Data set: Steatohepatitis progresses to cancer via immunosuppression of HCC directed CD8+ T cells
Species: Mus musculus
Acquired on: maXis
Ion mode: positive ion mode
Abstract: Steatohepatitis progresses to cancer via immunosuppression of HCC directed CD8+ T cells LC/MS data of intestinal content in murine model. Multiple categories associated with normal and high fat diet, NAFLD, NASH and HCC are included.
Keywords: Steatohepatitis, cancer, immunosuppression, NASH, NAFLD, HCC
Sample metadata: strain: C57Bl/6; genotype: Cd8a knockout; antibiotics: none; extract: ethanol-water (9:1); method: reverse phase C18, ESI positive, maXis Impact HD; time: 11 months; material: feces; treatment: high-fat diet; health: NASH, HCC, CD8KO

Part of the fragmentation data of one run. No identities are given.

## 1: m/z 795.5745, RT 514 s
peaks = [(355.2675, 3), (375.2528, 100), (376.2580, 25), (443.3150, 34), (444.3164, 11), (461.3310, 4), (538.5222, 4)]

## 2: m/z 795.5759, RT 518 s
peaks = [(294.3184, 2), (375.2530, 100), (376.2558, 18), (377.2621, 4), (443.3150, 37), (444.3198, 13), (445.3256, 3), (461.3262, 3), (538.5230, 5)]

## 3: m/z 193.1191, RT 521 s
peaks = [(83.0858, 100), (89.0553, 55), (95.0892, 55), (107.0488, 61), (120.0787, 77), (131.0047, 61), (135.0436, 68), (161.0893, 35), (174.1494, 74)]

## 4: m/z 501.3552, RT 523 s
peaks = [(88.0378, 2), (132.1021, 2), (137.0991, 2), (147.1204, 3), (149.0927, 2), (155.0742, 2), (159.8712, 2), (193.1241, 2), (205.1638, 3), (256.1907, 2), (311.1893, 3), (333.7376, 2), (348.7497, 2), (371.7344, 2), (371.8820, 2), (445.3369, 2), (447.3571, 3), (465.3634, 3), (498.2785, 2), (499.3107, 3), (499.3733, 5), (501.3559, 100)]

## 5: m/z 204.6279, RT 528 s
peaks = [(81.0701, 9), (93.0703, 4), (97.1008, 5), (111.1158, 5), (112.9912, 4), (116.9883, 4), (119.0047, 5), (121.1028, 3), (128.1122, 6), (131.0030, 33), (133.0068, 4), (135.1163, 5), (136.1178, 4), (137.1093, 5), (149.0144, 42), (149.1376, 6), (167.0231, 13), (184.1151, 8), (187.8839, 4), (193.1197, 100), (195.1173, 4), (202.1241, 14)]

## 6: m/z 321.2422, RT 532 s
peaks = [(84.0798, 4), (89.0217, 4), (121.1001, 3), (135.1202, 4), (145.1074, 3), (151.1152, 4), (236.1450, 3), (284.1652, 4), (285.0156, 6), (295.1483, 3), (305.2427, 2), (306.2473, 3), (307.2246, 4), (319.1675, 3), (319.2199, 4), (321.2428, 100)]

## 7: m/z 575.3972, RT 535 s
peaks = [(99.0797, 6), (104.1077, 6), (140.0661, 9), (184.0765, 35), (205.1568, 5), (272.1722, 4), (277.2053, 4), (298.2001, 5), (311.2094, 5), (341.3092, 5), (387.3222, 5), (411.2650, 8), (541.4050, 4), (556.3944, 5), (557.3823, 5), (558.3979, 9), (560.3346, 6), (572.3585, 9), (572.4049, 8), (573.3738, 47), (573.4619, 11), (575.3918, 100)]

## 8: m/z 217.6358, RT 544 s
peaks = [(79.0541, 5), (85.0664, 5), (95.0865, 17), (107.0875, 11), (112.9903, 6), (119.0903, 6), (123.1158, 5), (131.0019, 46), (135.0018, 8), (135.1161, 6), (149.0150, 67), (160.0767, 8), (167.0246, 49), (168.0294, 5), (178.0652, 7), (179.1382, 9), (197.0169, 7), (197.1213, 100), (197.7955, 9), (202.1671, 5), (206.1264, 72), (216.1352, 6)]

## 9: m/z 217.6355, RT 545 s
peaks = [(81.0688, 13), (82.9824, 6), (86.9772, 5), (92.0597, 7), (94.0717, 5), (95.0853, 7), (98.9724, 8), (107.0843, 6), (109.1021, 11), (119.0892, 15), (121.1016, 5), (131.0031, 61), (131.9890, 8), (132.9958, 7), (149.0127, 66), (149.1334, 6), (167.0256, 50), (176.1552, 7), (197.1209, 66), (206.0966, 15), (206.1274, 100), (207.1293, 6)]

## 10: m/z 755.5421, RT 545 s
peaks = [(184.0757, 7), (209.1242, 2), (221.1225, 4), (337.2031, 2), (374.2561, 4), (374.7596, 2), (377.2677, 32), (378.2701, 6), (386.2591, 11), (386.7627, 6), (398.2611, 22), (398.7629, 8), (401.2177, 3), (401.2675, 100), (402.2723, 24), (403.2710, 3), (563.3998, 2), (563.8961, 2), (575.3998, 12), (575.8983, 13), (576.4020, 4), (734.5089, 2)]

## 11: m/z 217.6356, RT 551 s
peaks = [(81.0702, 7), (95.0852, 5), (119.0844, 2), (123.1183, 4), (128.9854, 2), (131.0018, 30), (133.1052, 4), (134.9974, 4), (143.1040, 2), (145.0930, 2), (149.0146, 34), (167.0239, 16), (185.0372, 2), (195.7932, 2), (197.1228, 100), (206.1283, 79), (207.0850, 3), (208.1740, 2), (215.1297, 3)]

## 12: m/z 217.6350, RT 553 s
peaks = [(79.0536, 7), (81.0640, 10), (91.0555, 5), (93.0678, 10), (95.0853, 12), (109.0993, 16), (111.1187, 5), (112.9902, 7), (121.1012, 8), (131.0048, 34), (137.1365, 8), (148.1019, 5), (149.0143, 73), (151.1106, 4), (151.1520, 5), (153.0087, 10), (161.1415, 11), (162.1329, 5), (167.0262, 34), (197.1241, 100), (204.1827, 4), (206.1265, 80)]

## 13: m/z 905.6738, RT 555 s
peaks = [(131.0032, 4), (197.1219, 7), (206.1278, 5), (243.1464, 3), (263.2414, 3), (319.1963, 7), (337.2076, 23), (338.2125, 5), (355.2199, 3), (374.2615, 100), (374.7622, 42), (375.2637, 12), (375.7646, 3), (376.2585, 4), (551.3997, 64), (551.8999, 44), (552.4002, 17), (552.9060, 5), (553.4019, 2)]

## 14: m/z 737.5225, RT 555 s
peaks = [(184.0766, 17), (263.2393, 36), (335.1707, 21), (337.2750, 11), (374.2578, 11), (377.2677, 84), (378.2717, 100), (379.2745, 91), (380.2766, 31), (382.2446, 23), (382.7498, 13), (383.2468, 45), (383.7521, 26), (384.2535, 12), (386.2613, 12), (409.2024, 16), (559.3881, 23), (559.8915, 11), (560.3864, 27), (560.8842, 18), (734.5093, 23), (735.5096, 12)]

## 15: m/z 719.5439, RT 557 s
peaks = [(184.0757, 8), (206.1278, 2), (319.1956, 3), (337.2125, 4), (365.2679, 24), (366.2728, 9), (367.2702, 2), (368.2600, 10), (368.7613, 7), (374.2633, 15), (374.7592, 7), (377.2677, 100), (378.2722, 27), (379.2663, 2), (393.2313, 2), (543.4049, 2), (545.4014, 17), (545.8958, 5), (546.3970, 2), (551.3980, 8), (551.9034, 3), (717.4821, 3)]

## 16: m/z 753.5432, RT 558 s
peaks = [(131.0024, 18), (184.0754, 58), (222.1294, 19), (337.2069, 28), (347.2648, 16), (369.2088, 20), (374.2582, 40), (374.7603, 31), (377.2698, 15), (399.2654, 83), (399.7705, 100), (400.2661, 39), (401.2652, 22), (403.2858, 18), (576.4064, 92), (576.9092, 51), (577.4067, 27), (577.9135, 15), (578.9068, 17), (733.5226, 16), (750.4875, 18), (751.4984, 19)]

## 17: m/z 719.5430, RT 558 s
peaks = [(184.0759, 5), (243.1463, 2), (277.2181, 2), (337.2069, 5), (365.2695, 23), (366.2685, 6), (368.2594, 12), (368.7608, 3), (374.2578, 14), (374.7585, 5), (377.2134, 3), (377.2679, 100), (378.2710, 27), (379.2726, 4), (540.4111, 2), (545.3915, 9), (545.9011, 5), (551.3917, 3), (551.8948, 3)]

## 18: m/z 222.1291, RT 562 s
peaks = [(79.0551, 100), (82.0748, 50), (123.1175, 36), (124.1133, 30), (135.0826, 82), (147.0792, 46), (149.0040, 62), (149.0252, 78), (163.1481, 68), (167.0235, 82), (177.1317, 50), (198.9929, 36), (205.1565, 44)]

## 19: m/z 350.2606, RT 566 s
peaks = [(85.0994, 3), (109.1031, 3), (112.0296, 51), (114.0303, 6), (121.0348, 13), (122.0390, 3), (131.0008, 3), (149.0172, 9), (223.0467, 11), (231.1451, 18), (233.1392, 4), (239.2339, 6), (240.1514, 3), (303.2559, 3), (313.2142, 7), (313.2784, 15), (324.2052, 3), (331.2162, 15), (332.2216, 4), (333.2206, 3), (348.2576, 6), (350.2599, 100)]

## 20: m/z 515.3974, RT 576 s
peaks = [(95.0888, 3), (112.0288, 8), (131.0025, 5), (142.0288, 11), (223.0512, 5), (231.1454, 14), (295.1979, 5), (313.2090, 12), (313.2780, 4), (314.2059, 3), (331.2188, 14), (332.2194, 4), (350.2615, 100), (350.7623, 40), (351.2662, 9), (359.2681, 12), (387.2476, 8), (388.2480, 5), (405.2518, 4), (513.2966, 4), (513.3569, 37), (515.3965, 28)]

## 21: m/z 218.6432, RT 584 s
peaks = [(83.0897, 8), (100.9927, 6), (110.1027, 8), (112.1221, 5), (131.0089, 13), (147.0776, 6), (149.0134, 30), (167.0241, 20), (167.0788, 4), (181.0549, 5), (185.1248, 8), (190.0386, 7), (197.0413, 4), (198.1944, 8), (207.1077, 9), (207.1372, 100), (208.1446, 7), (217.1093, 46)]

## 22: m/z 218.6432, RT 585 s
peaks = [(95.0856, 18), (97.0991, 21), (100.9936, 16), (107.0887, 19), (109.0999, 13), (111.1179, 9), (112.9919, 28), (123.1096, 13), (125.1008, 9), (131.0016, 21), (145.0643, 6), (149.0146, 59), (155.1054, 12), (167.0261, 31), (169.1618, 9), (171.0148, 7), (191.1873, 8), (198.1353, 17), (198.8445, 11), (207.1355, 100), (216.1348, 11), (217.1051, 40)]

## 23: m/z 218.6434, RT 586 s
peaks = [(86.9745, 11), (109.1043, 20), (112.9920, 17), (116.9873, 8), (121.0995, 16), (123.1156, 7), (131.0029, 73), (132.0051, 6), (149.0171, 25), (150.0161, 8), (151.0148, 10), (167.0230, 69), (172.1000, 8), (197.1272, 9), (198.1288, 20), (207.1354, 100), (207.1701, 6), (208.2462, 4), (208.7659, 6), (216.1376, 41), (217.0861, 7)]

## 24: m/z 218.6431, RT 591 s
peaks = [(83.0822, 6), (84.0771, 9), (95.0835, 13), (97.1031, 20), (109.1000, 11), (112.9903, 18), (123.1212, 10), (127.1127, 8), (131.0049, 68), (132.9976, 10), (135.1167, 15), (149.0125, 34), (167.0243, 32), (203.1474, 9), (206.9924, 12), (207.1343, 100), (207.2567, 5), (208.1063, 5), (216.1315, 12), (217.0779, 10), (217.1082, 45)]

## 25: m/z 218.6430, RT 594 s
peaks = [(83.0859, 3), (93.0719, 3), (97.1032, 3), (109.1023, 5), (123.1123, 4), (130.8652, 3), (131.0030, 16), (137.1354, 3), (149.0140, 20), (153.0078, 3), (167.0242, 15), (168.0283, 3), (168.1962, 4), (173.0303, 3), (191.0916, 4), (193.1189, 4), (198.1264, 5), (207.0856, 4), (207.1348, 100), (216.1380, 9), (216.8147, 4), (217.1048, 8)]

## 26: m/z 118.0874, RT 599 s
peaks = [(100.0750, 6), (118.0879, 100)]

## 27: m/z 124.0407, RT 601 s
peaks = [(107.0711, 6), (124.0399, 100)]

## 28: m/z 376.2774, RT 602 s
peaks = [(95.0860, 14), (107.0848, 13), (121.1040, 8), (135.1206, 13), (160.1197, 8), (167.0299, 11), (171.1390, 8), (202.1079, 8), (247.2437, 27), (265.2518, 34), (282.1985, 9), (283.2594, 9), (322.2122, 10), (332.1359, 9), (339.2195, 39), (339.2944, 36), (340.3036, 16), (357.2309, 18), (357.2992, 45), (358.3082, 17), (374.2900, 11), (376.2741, 100)]

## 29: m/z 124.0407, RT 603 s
peaks = [(123.0442, 2), (123.0570, 5), (123.0988, 4), (124.0403, 100), (124.0883, 54)]

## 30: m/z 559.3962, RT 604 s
peaks = [(101.0735, 3), (135.1205, 6), (145.1068, 3), (161.1339, 3), (165.1358, 3), (201.1314, 4), (213.1637, 3), (236.0663, 3), (265.1872, 3), (280.1799, 3), (303.2351, 3), (389.2933, 3), (507.3792, 3), (521.3956, 3), (541.3935, 3), (543.3151, 3), (556.3688, 5), (557.2214, 3), (557.2868, 3), (557.3840, 100), (557.4530, 8), (559.3975, 92)]

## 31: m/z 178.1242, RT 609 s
peaks = [(91.0536, 9), (112.0762, 7), (119.0486, 37), (159.0148, 10), (178.1261, 100)]

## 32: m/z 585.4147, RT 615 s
peaks = [(107.0853, 3), (133.1067, 2), (147.1195, 3), (159.1197, 2), (166.1022, 2), (171.1254, 3), (179.1449, 2), (208.1039, 2), (247.1397, 2), (247.1715, 3), (249.1840, 2), (261.2242, 2), (278.2223, 2), (318.2151, 2), (368.3525, 3), (373.3222, 2), (547.4305, 2), (569.4271, 2), (582.3802, 2), (582.4985, 2), (583.4032, 24), (585.4133, 100)]

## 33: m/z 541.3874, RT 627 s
peaks = [(149.0994, 3), (189.1219, 4), (223.0678, 4), (226.0461, 4), (265.2564, 7), (282.2816, 15), (283.2859, 3), (284.2973, 4), (285.0121, 4), (287.0116, 4), (300.2926, 13), (301.2913, 6), (318.2185, 10), (355.0643, 4), (356.0695, 3), (357.0729, 4), (371.0997, 4), (413.3224, 4), (538.3572, 4), (539.3749, 20), (539.4384, 3), (541.3886, 100)]

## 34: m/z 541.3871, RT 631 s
peaks = [(109.0984, 2), (141.0915, 3), (143.0719, 2), (189.0905, 3), (189.1315, 6), (189.1613, 3), (203.1418, 2), (263.2060, 3), (270.2858, 3), (282.2832, 15), (283.2858, 4), (284.2966, 5), (285.3030, 3), (286.0134, 3), (300.0653, 3), (300.2903, 24), (301.2951, 8), (318.2243, 9), (357.0737, 3), (371.1124, 3), (539.3758, 21), (541.3886, 100)]

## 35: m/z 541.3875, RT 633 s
peaks = [(191.1053, 2), (223.0678, 2), (225.0504, 3), (225.0642, 2), (252.2695, 2), (262.1583, 3), (282.2863, 10), (283.2775, 2), (285.2624, 2), (297.2027, 2), (299.0576, 3), (300.2925, 13), (301.3013, 2), (318.2214, 4), (346.2557, 2), (408.7759, 3), (525.3918, 2), (538.3525, 3), (538.4050, 3), (539.3244, 5), (539.3724, 21), (541.3876, 100)]

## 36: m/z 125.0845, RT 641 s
peaks = [(80.0497, 11), (115.9632, 10), (125.0819, 100)]

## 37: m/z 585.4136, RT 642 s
peaks = [(95.0863, 3), (107.0526, 3), (132.0907, 3), (188.1515, 4), (194.1703, 3), (215.1402, 3), (248.1360, 4), (265.2177, 3), (281.1502, 3), (328.3154, 3), (341.3114, 3), (397.3780, 8), (488.3620, 4), (504.3494, 4), (549.4602, 3), (550.9096, 3), (556.9133, 3), (568.4061, 7), (582.3639, 4), (582.4140, 9), (583.3953, 29), (585.4128, 100)]

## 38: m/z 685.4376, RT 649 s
peaks = [(97.0663, 3), (108.0806, 3), (117.0968, 4), (137.1074, 3), (157.0942, 3), (184.0764, 3), (191.0332, 3), (209.1167, 3), (233.1747, 3), (307.2678, 4), (327.0739, 3), (390.2928, 3), (470.8446, 3), (496.2738, 3), (563.3741, 5), (665.4811, 4), (682.4668, 7), (682.5243, 5), (683.4833, 10), (683.5480, 8), (683.8348, 4), (685.4342, 100)]

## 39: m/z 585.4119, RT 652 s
peaks = [(95.0239, 5), (100.1251, 4), (167.1048, 4), (175.1478, 4), (187.1185, 6), (189.1131, 5), (191.1045, 6), (237.1527, 4), (262.1575, 5), (281.1705, 4), (286.2990, 4), (286.7663, 4), (289.2143, 5), (299.1392, 18), (300.1492, 6), (308.2220, 4), (411.3737, 5), (433.4143, 4), (582.3760, 4), (583.3942, 28), (583.4664, 6), (585.4135, 100)]

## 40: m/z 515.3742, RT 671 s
peaks = [(120.0820, 4), (187.1489, 3), (190.1352, 3), (191.1096, 4), (213.0886, 3), (241.2098, 4), (261.2516, 4), (277.2271, 3), (305.2474, 3), (351.2329, 3), (361.3129, 5), (440.3595, 3), (449.3757, 4), (476.3542, 3), (477.3889, 4), (478.4069, 4), (494.3177, 4), (497.4483, 4), (499.3676, 3), (500.3789, 5), (513.3558, 43), (515.3701, 100)]

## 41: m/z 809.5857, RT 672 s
peaks = [(146.9821, 6), (184.0754, 100), (185.0795, 6), (622.4875, 8), (623.4966, 3), (746.4779, 4), (805.5534, 9), (806.5552, 7), (807.5751, 3), (809.5847, 12)]

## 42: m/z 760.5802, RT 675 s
peaks = [(101.0717, 7), (125.0016, 4), (184.0757, 100), (185.0796, 8), (757.5567, 3), (758.5719, 13), (760.5841, 18)]

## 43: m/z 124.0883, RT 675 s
peaks = [(123.0612, 2), (123.0957, 4), (123.8800, 2), (123.9649, 2), (124.0398, 78), (124.0886, 100), (124.1202, 2)]

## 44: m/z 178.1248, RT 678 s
peaks = [(119.0466, 21), (137.1103, 7), (162.0502, 7), (178.1264, 100)]

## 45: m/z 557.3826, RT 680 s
peaks = [(95.0847, 2), (119.0927, 2), (203.1563, 2), (219.1010, 6), (262.2299, 2), (282.2875, 4), (300.2895, 2), (307.2706, 3), (371.1099, 2), (373.0957, 2), (373.3972, 2), (397.3096, 2), (403.3841, 2), (519.4010, 2), (541.4155, 2), (554.3724, 8), (554.4120, 3), (554.5391, 3), (554.9823, 3), (555.4097, 5), (555.5482, 2), (557.3864, 100)]

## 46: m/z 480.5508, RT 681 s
peaks = [(85.0275, 2), (131.9435, 2), (159.1165, 1), (163.1141, 2), (177.1625, 2), (203.1882, 2), (225.0501, 1), (271.0729, 2), (312.1035, 2), (342.4122, 1), (393.9744, 2), (407.3556, 2), (421.3167, 2), (432.7630, 2), (477.3568, 2), (477.3900, 4), (477.7823, 1), (478.2582, 2), (478.3638, 5), (478.3987, 6), (478.5462, 2), (480.5529, 100)]

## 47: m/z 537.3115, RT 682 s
peaks = [(145.1025, 2), (175.1506, 2), (189.1194, 2), (245.2012, 2), (252.2829, 2), (262.1615, 2), (277.2261, 2), (278.2208, 2), (281.2527, 2), (282.2783, 4), (300.3047, 3), (349.1437, 2), (382.0473, 2), (389.3395, 3), (501.3859, 4), (518.3997, 2), (519.4022, 2), (521.4189, 2), (534.3747, 3), (535.3929, 7), (535.4358, 2), (537.3113, 100)]

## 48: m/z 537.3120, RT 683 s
peaks = [(163.1090, 2), (189.1652, 4), (207.1335, 2), (253.2110, 3), (269.1361, 2), (282.2747, 3), (295.2436, 3), (300.2876, 2), (343.2674, 2), (363.2868, 2), (367.3256, 2), (405.3064, 4), (482.9928, 2), (491.4021, 3), (501.3969, 4), (504.4105, 4), (520.3988, 2), (521.4155, 7), (521.8326, 2), (535.4011, 4), (535.4440, 4), (537.3110, 100)]

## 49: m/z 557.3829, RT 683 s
peaks = [(85.1030, 2), (95.0871, 3), (165.1287, 2), (178.1110, 2), (194.0856, 2), (264.2751, 3), (270.2840, 2), (282.2845, 4), (305.2525, 2), (307.1917, 2), (317.2619, 2), (417.3685, 3), (478.3143, 3), (513.5065, 3), (538.4294, 3), (554.3881, 4), (554.4308, 3), (554.5465, 2), (554.8788, 2), (555.3965, 4), (555.4400, 5), (557.3804, 100)]

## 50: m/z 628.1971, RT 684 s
peaks = [(149.0519, 12), (223.0648, 67), (224.0615, 19), (225.0467, 43), (226.0452, 11), (267.0014, 23), (268.9813, 12), (281.0533, 12), (282.0481, 14), (285.0118, 39), (299.0643, 72), (300.0713, 22), (303.0225, 11), (355.0714, 87), (356.0704, 30), (357.0711, 16), (359.0322, 11), (371.1042, 100), (372.1071, 50), (373.1006, 21), (445.1261, 22), (625.4826, 13)]

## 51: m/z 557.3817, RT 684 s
peaks = [(97.1052, 3), (107.0852, 4), (119.0911, 3), (121.1015, 3), (147.1189, 3), (167.0671, 3), (167.1082, 2), (220.1057, 5), (267.2688, 3), (289.1822, 3), (312.3312, 2), (335.2194, 4), (355.4235, 3), (363.3333, 3), (397.1753, 2), (491.3723, 3), (541.3798, 3), (554.3477, 3), (554.5535, 10), (555.4020, 10), (555.5518, 5), (557.3843, 100)]

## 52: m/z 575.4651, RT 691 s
peaks = [(109.0999, 46), (121.0958, 29), (123.1192, 41), (209.1561, 20), (215.1875, 41), (291.2303, 29), (334.2426, 32), (352.2545, 100), (371.3472, 22), (375.3298, 24), (389.3433, 61), (391.3645, 29), (425.3648, 23), (461.3632, 36), (475.3828, 20), (539.4568, 29), (557.4681, 54), (558.4623, 39), (559.4842, 57), (572.4454, 30), (573.4442, 61), (575.4610, 75)]

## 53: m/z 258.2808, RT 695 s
peaks = [(125.1364, 10), (151.0895, 13), (216.1283, 11), (221.0721, 7), (241.1290, 5), (243.1214, 7), (258.2824, 100)]

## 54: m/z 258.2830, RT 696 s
peaks = [(211.1359, 59), (212.1101, 100), (235.9061, 81), (252.9025, 63)]

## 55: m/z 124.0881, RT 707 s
peaks = [(122.0260, 1), (124.0884, 100)]

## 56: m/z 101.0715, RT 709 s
peaks = [(98.0080, 10), (101.0721, 100)]

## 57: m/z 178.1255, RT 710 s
peaks = [(91.0561, 66), (97.0772, 66), (119.0450, 100), (122.0612, 71), (133.9769, 60), (137.9296, 54)]

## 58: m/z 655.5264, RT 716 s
peaks = [(96.0891, 2), (97.1025, 2), (123.1166, 2), (179.1076, 3), (203.1823, 3), (233.2317, 3), (260.2123, 3), (289.1836, 3), (306.2587, 3), (346.2480, 2), (516.4869, 3), (521.4376, 2), (525.4738, 5), (545.5066, 4), (571.5121, 4), (617.5432, 6), (618.5682, 3), (619.4984, 3), (637.8424, 3), (653.4764, 4), (653.5137, 4), (655.5298, 100)]

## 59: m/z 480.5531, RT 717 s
peaks = [(83.0824, 2), (111.9752, 2), (117.0932, 3), (123.0408, 2), (127.0765, 2), (138.1140, 2), (177.9858, 2), (181.0528, 2), (248.1463, 2), (251.1301, 2), (283.2577, 2), (319.3043, 2), (329.2280, 2), (414.6936, 2), (417.3754, 2), (449.3469, 2), (460.3841, 3), (460.7551, 2), (461.3239, 2), (478.2180, 2), (478.4236, 3), (480.5532, 100)]

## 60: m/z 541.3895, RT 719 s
peaks = [(85.1020, 6), (121.0697, 5), (163.0797, 4), (180.9955, 3), (190.1340, 5), (219.1011, 6), (225.1828, 4), (259.1953, 3), (262.1516, 5), (288.1483, 4), (290.1901, 7), (504.4162, 5), (505.4336, 7), (509.9595, 4), (523.4308, 4), (526.4274, 3), (538.3413, 4), (538.4348, 4), (538.5869, 6), (539.1137, 4), (539.3648, 5), (541.3880, 100)]

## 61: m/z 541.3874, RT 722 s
peaks = [(109.1021, 4), (123.0441, 3), (160.1138, 3), (163.0260, 4), (163.1529, 3), (177.1617, 3), (185.1331, 3), (191.0771, 4), (241.1584, 3), (247.1374, 4), (274.1851, 4), (290.1884, 6), (347.3010, 3), (362.1444, 4), (449.3898, 4), (499.2880, 4), (520.4141, 4), (521.4078, 3), (526.4722, 5), (538.4040, 5), (539.4052, 5), (541.3843, 100)]

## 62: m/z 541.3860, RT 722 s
peaks = [(147.1151, 6), (163.0728, 4), (180.0768, 5), (219.1039, 8), (219.1365, 6), (233.1211, 4), (248.1038, 5), (256.2675, 4), (263.1622, 4), (273.6944, 5), (279.2381, 6), (284.2718, 4), (288.0346, 5), (290.1849, 14), (291.1847, 4), (327.2975, 4), (421.3281, 6), (504.2498, 4), (504.4021, 4), (521.4216, 5), (539.4143, 10), (541.3857, 100)]

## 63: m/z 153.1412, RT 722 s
peaks = [(111.0955, 10), (126.0681, 5), (135.0793, 7), (135.9281, 7), (153.1408, 100)]
